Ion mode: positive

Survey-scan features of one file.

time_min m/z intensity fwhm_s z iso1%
18.02 434.735 1.0e1 5 - -
18.02 186.424 9.1e0 4 - -
18.03 144.987 2.8e1 7 - -
18.03 318.800 2.4e1 3 - -
18.03 509.722 2.1e1 3 - -
18.03 127.459 1.4e1 9 - -
18.04 288.894 1.2e1 5 - -
18.04 421.806 1.2e1 4 - -
18.05 275.891 4.9e1 6 - -
18.05 409.789 1.8e1 5 - -
18.05 361.801 1.6e1 4 - -
18.05 410.769 1.1e1 3 - -
18.05 334.796 1.0e1 6 - -
18.05 316.797 9.9e0 3 - -
18.05 129.955 9.1e0 4 - -
18.06 241.892 4.2e1 11 - -
18.06 218.872 1.3e1 5 - -
18.06 294.856 1.0e1 4 - -
18.07 247.948 1.2e1 5 - -
18.08 263.873 3.7e1 16 - -
18.08 406.795 2.2e1 10 - -
18.08 126.965 1.7e1 6 - -
18.08 234.957 1.3e1 5 - -
18.09 238.377 1.5e1 6 - -
18.09 125.969 9.2e0 7 - -
18.10 552.660 1.1e1 5 - -
18.11 480.728 3.2e1 7 - -
18.11 244.874 3.0e1 11 - -
18.11 276.900 2.8e1 4 - -
18.11 109.022 1.2e1 5 - -
18.11 420.781 1.0e1 5 - -
18.11 248.865 1.3e1 3 - -
18.11 109.025 1.3e1 4 - -
18.11 414.749 1.3e1 6 - -
18.12 509.726 2.3e1 8 - -
18.12 305.898 1.9e1 3 - -
18.12 364.793 1.3e1 8 - -
18.13 509.716 2.9e1 5 - -
18.13 217.868 1.9e1 9 - -
18.13 149.957 1.7e1 5 - -
18.13 264.881 1.0e1 5 - -
18.14 131.933 1.6e1 13 - -
18.14 235.869 9.8e0 3 - -
18.15 453.787 3.8e1 8 - -
18.15 318.797 3.4e1 9 - -
18.15 156.971 2.7e1 10 - -
18.16 147.976 1.8e1 5 - -
18.16 338.842 1.1e1 7 - -
18.16 245.868 9.9e0 6 - -
18.16 140.961 2.0e1 5 - -
18.16 293.851 1.8e1 2 - -
18.17 512.823 1.8e1 7 - -
18.17 117.966 1.6e1 6 - -
18.17 410.785 1.2e1 5 - -
18.17 125.975 1.0e1 8 - -
18.18 507.723 1.1e1 2 - -
18.19 185.925 1.2e1 3 - -
18.20 100.509 2.3e1 12 - -
18.20 276.901 2.3e1 8 - -
18.21 363.798 5.0e1 10 - -
18.21 247.871 2.2e1 5 - -
18.22 141.002 1.3e1 6 - -
18.24 143.965 4.5e1 73 - -
18.24 259.892 3.0e1 4 - -
18.24 509.714 1.7e1 5 - -
18.25 110.519 9.1e0 4 - -
18.26 108.962 1.0e1 3 - -
18.27 112.965 2.8e1 4 - -
18.27 248.866 1.2e1 3 - -
18.27 108.968 1.1e1 5 - -
18.27 272.901 1.1e1 3 - -
18.28 145.937 3.2e1 5 - -
18.28 244.870 2.5e1 5 - -
18.28 264.884 1.1e1 6 - -
18.29 509.737 1.4e1 4 - -
18.30 126.963 1.2e1 4 - -
18.31 217.865 1.7e1 3 - -
18.31 236.947 1.1e1 5 - -
18.33 184.992 2.1e1 8 - -
18.33 146.938 1.3e1 7 - -
18.33 131.976 1.0e1 3 - -
18.34 186.962 5.0e1 7 - -
18.34 137.969 1.1e1 6 - -
18.34 105.961 9.1e0 5 - -
18.36 262.871 1.2e1 6 - -
18.36 195.921 9.1e0 3 - -
18.37 107.955 1.3e1 12 - -
18.38 244.877 1.1e1 4 - -
18.39 262.863 1.3e1 7 - -
18.39 338.844 1.2e1 8 - -
18.40 156.971 1.6e1 5 - -
18.40 158.004 1.4e1 3 - -
18.40 146.941 1.2e1 4 - -
18.41 115.968 2.1e1 5 - -
18.42 276.906 1.8e1 5 - -
18.42 318.798 1.1e1 3 - -
18.42 244.868 1.0e1 4 - -
18.42 131.936 9.1e0 4 - -
18.43 186.962 4.6e1 18 - -
18.43 140.963 1.9e1 5 - -
18.43 114.971 2.8e1 13 - -
18.43 256.891 1.8e1 4 - -
18.43 235.874 1.4e1 3 - -
18.44 287.897 1.8e1 8 - -
18.45 100.935 1.6e1 8 - -
18.45 101.971 1.1e1 5 - -
18.45 184.990 1.0e1 2 - -
18.46 146.944 1.9e1 5 - -
18.47 241.887 1.4e1 6 - -
18.49 182.980 3.2e1 4 - -
18.51 246.866 5.3e1 7 - -
18.51 111.968 1.9e1 7 - -
18.51 126.974 1.0e1 7 - -
18.52 193.926 1.2e1 3 - -
18.54 263.875 2.9e1 7 - -
18.54 256.891 9.1e0 4 - -
18.55 408.793 2.2e1 6 - -
18.55 107.954 1.9e1 4 - -
18.56 154.983 1.4e1 4 - -
18.58 241.895 1.5e1 6 - -
18.58 149.959 1.0e1 6 - -
18.59 258.895 4.9e1 4 - -
18.59 135.950 2.4e1 10 - -
18.60 408.788 2.1e1 5 - -
18.60 100.937 2.0e1 9 - -
18.60 158.008 1.5e1 2 - -
18.61 107.956 1.9e1 7 - -
18.62 217.866 1.2e1 3 - -
18.63 186.963 3.7e1 19 - -
18.63 163.946 1.6e1 9 - -
18.66 235.874 1.2e1 3 - -
18.67 241.892 1.4e1 15 - -
18.68 140.996 1.0e1 7 - -
18.69 135.952 2.8e1 3 - -
18.69 235.879 9.7e0 3 - -
18.70 115.971 1.3e1 5 - -
18.70 154.973 1.0e1 4 - -
18.71 100.934 2.1e1 7 - -
18.72 112.959 1.1e1 7 - -
18.72 158.008 9.1e0 5 - -
18.74 263.874 2.0e1 4 - -
18.75 146.945 2.7e1 6 - -
18.75 111.974 1.3e1 7 - -
18.79 111.034 9.1e0 5 - -
18.80 146.938 2.7e1 5 - -
18.81 258.889 3.8e1 7 - -
18.82 117.939 4.1e1 30 - -
18.82 101.963 9.4e0 6 - -
18.84 145.936 3.4e1 6 - -
18.84 408.787 1.6e1 3 - -
18.87 453.794 1.1e1 6 - -
18.87 139.968 2.7e1 6 - -
18.87 263.869 1.7e1 5 - -
18.88 135.949 3.1e1 4 - -
18.88 100.935 2.8e1 17 - -
18.88 146.944 2.3e1 7 - -
18.88 114.971 1.6e1 10 - -
18.90 159.970 1.8e1 11 - -
18.91 193.929 1.0e1 5 - -
18.92 139.967 2.1e1 5 - -
18.92 112.958 9.1e0 8 - -
18.93 182.974 1.2e1 4 - -
18.93 142.963 2.5e1 9 - -
18.93 116.953 9.1e0 6 - -
18.94 140.965 1.1e1 4 - -
18.94 105.944 9.1e0 3 - -
18.97 154.971 1.0e1 2 - -
18.99 145.934 4.6e1 5 - -
19.01 163.945 1.7e1 6 - -
19.02 258.897 1.8e1 7 - -
19.04 146.941 2.6e1 18 - -
19.06 139.968 2.1e1 5 - -
19.07 186.960 3.1e1 2 - -
19.07 107.954 2.1e1 32 - -
19.07 408.795 1.1e1 3 - -
19.08 143.966 3.0e1 8 - -
19.09 263.871 1.6e1 2 - -
19.09 114.968 1.4e1 5 - -
19.12 139.972 2.1e1 3 - -
19.13 142.962 2.2e1 10 - -
19.14 135.951 3.8e1 21 - -
19.17 135.947 3.5e1 5 - -
19.20 453.786 9.1e0 4 - -
19.20 163.947 2.0e1 13 - -
19.21 159.972 1.1e1 3 - -
19.22 146.941 2.3e1 7 - -
19.22 195.915 1.0e1 8 - -
19.22 101.967 9.1e0 4 - -
19.23 135.949 3.5e1 4 - -
19.24 128.955 3.8e1 21 - -
19.26 117.938 4.8e1 9 - -
19.28 139.971 1.9e1 4 - -
19.31 143.962 2.8e1 6 - -
19.31 142.962 1.8e1 7 - -
19.31 154.979 1.0e1 4 - -
19.34 114.969 1.5e1 7 - -
19.35 107.953 2.0e1 14 - -
19.36 262.863 1.4e1 7 - -
19.37 145.933 4.5e1 7 - -
19.40 106.992 1.3e1 7 - -
